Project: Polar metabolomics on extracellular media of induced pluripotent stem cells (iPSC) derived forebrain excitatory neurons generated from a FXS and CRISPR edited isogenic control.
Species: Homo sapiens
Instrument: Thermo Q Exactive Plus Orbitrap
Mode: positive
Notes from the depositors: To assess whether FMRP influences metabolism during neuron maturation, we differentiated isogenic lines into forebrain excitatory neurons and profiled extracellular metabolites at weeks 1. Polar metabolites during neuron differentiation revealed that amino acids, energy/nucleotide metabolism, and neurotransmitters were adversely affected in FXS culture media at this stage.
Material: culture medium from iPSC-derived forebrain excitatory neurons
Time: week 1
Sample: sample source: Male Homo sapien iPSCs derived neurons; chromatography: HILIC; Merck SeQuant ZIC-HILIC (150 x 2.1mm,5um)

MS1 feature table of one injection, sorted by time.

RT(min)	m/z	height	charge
1.38	159.100	3.7e4	-
1.38	126.128	3.4e4	-
1.38	141.085	3.2e4	-
1.38	156.138	3.1e4	-
1.38	140.118	3.0e4	-
1.41	148.087	2.4e5	-
1.41	128.082	2.1e5	-
1.41	87.056	1.4e5	-
1.41	128.107	1.1e5	-
1.41	337.296	4.9e4	-
1.41	175.087	3.5e4	-
1.41	141.983	3.4e4	-
1.43	139.087	1.5e5	-
1.43	152.093	4.1e4	-
1.43	84.064	3.9e4	-
1.43	136.112	3.8e4	-
1.43	178.131	3.7e4	-
1.43	114.075	3.6e4	-
1.46	86.097	4.7e5	-
1.46	126.066	2.8e5	-
1.46	212.105	4.3e4	-
1.46	224.114	3.1e4	-
1.46	101.116	3.1e4	-
1.46	160.901	3.1e4	-
1.46	269.211	2.8e4	-
1.48	207.018	6.4e4	-
1.48	203.184	2.9e4	-
1.50	222.149	4.1e4	-
1.50	163.133	4.1e4	-
1.50	123.075	3.8e4	-
1.50	169.142	3.8e4	-
1.50	139.061	3.2e4	-
1.53	215.077	4.8e4	-
1.53	252.025	4.2e4	-
1.53	190.098	3.7e4	-
1.53	211.144	3.1e4	-
1.53	373.086	2.4e4	-
1.55	206.154	2.0e5	1
1.55	145.097	1.4e5	-
1.55	144.077	3.7e4	-
1.58	187.144	4.4e4	-
1.58	170.081	4.1e4	-
1.60	184.133	2.7e4	-
1.63	134.071	2.3e5	-
1.63	206.117	4.4e4	-
1.63	116.090	3.7e4	-
1.63	200.093	3.2e4	-
1.63	663.454	3.0e4	-
1.63	178.061	2.9e4	-
1.63	208.119	2.6e4	-
1.65	192.009	4.0e4	-
1.65	112.040	3.9e4	-
1.65	109.040	3.2e4	-
1.65	113.035	3.2e4	-
1.67	175.087	3.0e4	-
1.67	134.097	2.5e4	-
1.70	212.106	4.2e4	-
1.70	152.093	4.1e4	-
1.70	185.092	3.8e4	-
1.70	179.119	2.9e4	-
1.72	164.107	4.9e4	-
1.72	178.131	4.8e4	-
1.72	129.055	4.6e4	-
1.72	107.049	4.0e4	-
1.72	293.222	3.0e4	-
1.72	112.059	2.7e4	-
1.72	214.984	2.7e4	-
1.72	108.069	2.6e4	-
1.72	236.128	2.6e4	-
1.75	158.093	3.5e4	-
1.75	128.144	3.4e4	-
1.75	170.129	3.3e4	-
1.77	234.918	5.2e4	-
1.77	141.051	3.0e4	-
1.77	272.185	3.0e4	-
1.77	183.078	3.0e4	-
1.80	177.139	4.9e4	-
1.80	152.107	3.5e4	-
1.80	141.139	3.4e4	-
1.80	135.055	3.3e4	-
1.80	159.121	3.3e4	-
1.80	179.082	2.6e4	-
1.80	192.047	2.5e4	-
1.82	182.118	4.6e4	-
1.82	326.280	2.8e4	-
1.84	155.154	2.1e5	-
1.84	199.217	1.0e5	-
1.84	200.128	4.1e4	-
1.84	87.100	3.5e4	-
1.84	198.124	3.3e4	-
1.87	114.066	2.1e5	-
1.87	210.197	7.1e4	-
1.87	194.129	4.8e4	-
1.87	209.103	4.4e4	-
1.87	351.119	4.3e4	-
1.87	208.023	3.9e4	-
1.87	172.170	3.8e4	-
1.87	105.111	3.6e4	-
1.87	114.075	3.6e4	-
1.87	194.137	3.6e4	-
1.87	175.123	3.4e4	-
1.89	311.126	1.6e5	-
1.89	702.214	5.8e4	-
1.89	196.133	4.2e4	-
1.89	152.118	3.5e4	-
1.89	224.114	3.4e4	-
1.92	371.101	1.3e5	-
1.92	225.131	9.4e4	-
1.92	628.194	7.8e4	1
1.92	554.176	6.6e4	-
1.92	445.120	5.8e4	-
1.92	297.082	5.5e4	-
1.92	197.103	4.6e4	-
1.92	463.130	4.1e4	-
1.92	157.989	3.8e4	-
1.94	223.064	7.6e4	-
1.94	122.081	4.0e4	-
1.97	151.062	3.8e4	-
1.99	104.071	5.0e5	-
1.99	448.328	2.4e5	-
1.99	182.190	8.3e4	-
1.99	133.101	5.0e4	-
2.01	505.410	2.4e5	-
2.01	432.238	1.8e5	-
2.01	378.212	1.3e5	-
2.01	211.181	8.2e4	-
2.01	101.060	7.3e4	-
2.01	254.175	6.6e4	-
2.04	404.207	4.4e5	1
2.04	105.070	2.3e5	-
2.04	318.191	1.5e5	-
2.04	137.096	1.5e5	-
2.04	111.081	1.4e5	-
2.06	508.100	4.4e5	-
2.06	470.208	3.4e5	-
2.06	154.053	2.7e5	-
2.06	398.241	2.6e5	-
2.06	470.464	2.5e5	-
2.06	983.242	2.4e5	-
2.08	71.049	5.1e5	-
2.08	470.249	4.7e5	-
2.08	104.475	4.1e5	-
2.08	195.005	3.4e5	-
2.08	109.051	2.4e5	-
2.08	149.000	1.9e5	-
2.08	963.266	1.6e5	-
2.11	71.048	5.2e5	-
2.11	104.362	3.4e5	-
2.11	137.046	3.0e5	-
2.11	470.477	2.5e5	-
2.11	104.587	1.3e5	-
2.13	465.229	1.2e5	-
2.16	117.785	2.0e5	-
2.16	255.159	1.7e5	-
2.16	74.605	1.0e5	-
2.18	160.062	3.2e5	-
2.18	469.821	2.8e5	-
2.18	470.069	2.5e5	-
2.18	97.026	2.5e5	-
2.18	240.180	2.1e5	-
2.18	283.058	1.3e5	-
2.20	109.101	2.3e5	-
2.20	111.081	1.5e5	-
2.20	272.185	8.6e4	-
2.23	456.129	2.9e5	-
2.23	99.044	1.6e5	-
2.23	179.107	1.0e5	-
2.23	165.091	9.6e4	-
2.23	276.171	7.3e4	-
2.25	962.263	4.6e5	-
2.25	408.187	4.3e5	-
2.25	97.065	2.8e5	-
2.25	681.231	2.6e5	-
2.25	290.160	1.7e5	-
2.25	139.075	1.1e5	-
2.25	137.096	1.1e5	-
2.25	119.086	1.0e5	-
2.25	195.138	7.1e4	-
2.27	169.086	2.0e5	-
2.27	95.086	1.6e5	-
2.27	155.107	1.3e5	-
2.27	107.086	8.1e4	-
2.27	215.128	5.0e4	-
2.30	216.196	2.3e5	-
2.30	228.196	2.0e5	-
2.30	121.101	1.4e5	-
2.30	101.060	1.1e5	-
2.30	109.065	8.9e4	-
2.30	258.242	7.2e4	-
2.30	150.091	6.4e4	-
2.32	236.128	3.8e5	-
2.32	120.081	3.6e5	-
2.32	166.086	2.6e5	-
2.32	476.306	2.6e5	-
2.32	983.242	2.4e5	1
2.32	520.333	1.5e5	-
2.32	514.108	1.2e5	-
2.32	486.139	1.1e5	-
2.32	181.159	1.1e5	-
2.32	703.213	9.8e4	-
2.32	458.144	9.6e4	-
2.32	253.143	4.5e4	-
2.34	442.112	3.2e5	1
2.34	432.280	3.2e5	1
2.34	198.185	2.8e5	-
2.34	244.059	2.4e5	-
2.34	208.169	1.5e5	-
2.34	204.066	1.2e5	-
2.34	183.102	1.0e5	-
2.34	241.986	9.8e4	-
2.34	182.048	9.3e4	-
2.34	288.253	8.8e4	-
2.34	163.148	8.3e4	-
2.34	176.035	5.3e4	-
2.34	104.037	4.9e4	-
2.34	209.153	4.9e4	-
2.37	180.175	2.8e5	-
2.37	778.284	2.6e5	-
2.37	266.172	2.5e5	-
2.37	230.248	1.5e5	-
2.37	279.170	1.2e5	-
2.37	202.144	1.1e5	-
2.37	156.138	9.7e4	-
2.37	289.249	9.2e4	-
2.37	243.207	7.8e4	-
2.37	371.227	6.7e4	-
2.37	335.130	5.4e4	-
2.37	172.112	5.0e4	-
2.39	388.254	4.9e5	1
2.39	331.130	4.9e5	1
2.39	239.106	3.7e5	-
2.39	304.248	2.6e5	-
2.39	139.123	2.3e5	-
2.39	165.031	1.8e5	-
2.39	240.232	1.5e5	-
2.39	211.180	1.3e5	-
2.39	190.032	1.2e5	-
2.39	262.238	8.9e4	-
2.39	136.056	7.7e4	-
2.42	344.228	5.2e5	1
2.42	799.196	3.4e5	-
2.42	869.237	3.1e5	1
2.42	152.071	2.0e5	-
2.42	891.218	1.8e5	1
2.42	347.103	1.4e5	-
2.42	174.149	1.1e5	-
2.42	72.045	7.2e4	-
2.42	223.119	6.7e4	-
2.42	200.165	6.2e4	-
2.42	254.175	6.1e4	-
2.42	208.181	5.2e4	-
2.42	288.144	4.2e4	-
2.44	212.164	4.0e5	-
2.44	245.186	2.0e5	-
2.44	327.201	1.7e5	-
2.44	567.163	1.5e5	-
2.44	230.175	1.4e5	-
2.44	214.144	1.0e5	-
2.44	165.102	7.2e4	-
2.44	129.055	6.3e4	-
2.44	193.122	4.7e4	-
2.44	302.125	4.6e4	-
2.46	300.202	4.3e5	-
2.46	460.159	1.6e5	-
2.46	188.071	1.4e5	-
2.46	265.155	1.3e5	-
2.46	468.128	1.3e5	-
2.46	201.160	1.1e5	-
2.46	205.097	1.0e5	-
2.46	210.112	9.5e4	-
2.46	196.119	8.9e4	-
2.46	212.128	8.9e4	-
2.46	349.183	8.6e4	-
2.46	282.136	8.3e4	-
2.46	232.154	7.3e4	-
2.46	318.119	5.6e4	-
2.46	159.092	4.9e4	-
2.49	306.264	3.4e5	-
2.49	198.149	3.2e5	-
2.49	315.264	3.1e5	-
2.49	193.134	3.0e5	-
2.49	214.180	2.8e5	-
2.49	231.170	2.6e5	-
2.49	222.112	1.9e5	-
2.49	302.196	1.6e5	-
2.49	265.129	1.5e5	-
2.49	256.175	1.4e5	-
2.49	163.123	1.3e5	-
2.49	234.206	1.3e5	-
2.49	305.157	1.1e5	-
2.49	242.175	9.9e4	-
2.49	200.128	9.2e4	-
2.49	188.128	9.2e4	-
2.49	195.113	7.2e4	-
2.49	170.117	6.4e4	-
2.49	216.159	6.2e4	-
2.49	258.170	5.8e4	-
2.49	203.092	5.6e4	-
2.51	287.233	2.0e5	-
2.51	261.121	1.3e5	-
2.51	261.130	1.2e5	-
2.51	138.091	1.0e5	-
2.51	140.107	9.5e4	-
2.51	284.197	8.7e4	-
2.51	405.199	5.7e4	-
2.51	170.081	5.0e4	-
2.54	172.133	1.0e5	-
2.54	118.091	8.4e4	-
2.54	228.123	7.3e4	-
2.54	175.144	6.8e4	-
2.54	229.155	6.7e4	-
2.54	84.045	6.5e4	-
2.54	187.144	5.5e4	-
2.56	444.066	1.8e5	-
2.56	232.040	1.3e5	-
2.56	265.112	1.1e5	-
2.56	118.082	8.7e4	-
2.56	181.097	8.7e4	-
2.56	274.165	8.7e4	-
2.56	133.086	8.5e4	-
2.56	202.072	8.1e4	-
2.56	160.097	7.8e4	-
2.56	146.081	7.0e4	-
2.56	136.067	6.9e4	-
2.56	117.074	6.5e4	-
2.56	100.040	6.4e4	-
2.56	159.149	5.1e4	-
2.56	224.092	4.7e4	-
2.58	106.087	1.6e5	-
2.58	281.107	1.5e5	-
2.58	217.104	1.4e5	-
2.58	112.112	1.3e5	-
2.58	214.099	1.2e5	-
2.58	220.083	1.2e5	-
2.58	185.201	8.9e4	-
2.58	283.165	8.0e4	-
2.58	320.135	7.9e4	-
2.58	296.135	6.7e4	-
2.58	189.113	6.5e4	-
2.61	144.048	1.3e5	-
2.61	212.084	1.0e5	-
2.61	118.082	9.0e4	-
2.61	230.067	5.5e4	-
2.61	182.081	4.9e4	-
2.63	400.080	4.2e5	-
2.63	478.079	1.6e5	-
2.63	136.056	9.4e4	-
2.63	234.124	9.3e4	-
2.63	248.078	7.8e4	-
2.63	423.182	7.8e4	-
2.63	112.040	7.1e4	-
2.63	168.102	5.9e4	-
2.63	102.055	4.6e4	-
2.66	132.102	4.8e5	-
2.66	330.060	3.4e5	-
2.66	190.107	3.1e5	-
2.66	222.098	2.7e5	-
2.66	303.123	1.5e5	-
2.66	137.071	1.2e5	-
2.66	400.360	6.4e4	-
2.66	217.155	6.1e4	-
2.66	184.097	5.1e4	-
2.66	158.093	4.5e4	-
2.66	122.060	4.1e4	-
2.68	204.088	3.5e5	-
2.68	100.024	2.2e5	-
2.68	206.112	1.7e5	-
2.68	249.134	1.4e5	-
2.68	165.077	1.3e5	-
2.68	110.097	1.0e5	-
2.68	153.077	8.5e4	-
2.68	136.067	8.4e4	-
2.68	399.845	7.1e4	-
2.68	182.118	6.4e4	-
2.68	206.067	6.3e4	-
2.68	116.082	5.9e4	-
2.68	82.066	5.4e4	-
2.68	151.061	4.9e4	-
2.68	176.082	4.7e4	-
2.68	220.061	4.4e4	-
2.70	821.177	4.0e5	1
2.70	125.071	3.4e5	-
2.70	280.121	3.0e5	-
2.70	869.237	2.4e5	-
2.70	173.071	9.5e4	-
2.70	438.057	8.7e4	-
2.70	142.123	7.9e4	-
2.70	232.119	5.9e4	-
2.70	227.175	4.7e4	-
2.73	160.076	4.1e5	1
2.73	136.087	3.0e5	-
2.73	206.093	1.8e5	-
2.73	365.207	1.5e5	-
2.73	216.066	1.5e5	-
2.73	119.086	1.4e5	-
2.73	84.056	9.7e4	-
2.73	212.105	9.1e4	-
2.73	182.190	8.0e4	-
2.73	206.076	5.8e4	-
2.73	208.181	5.7e4	-
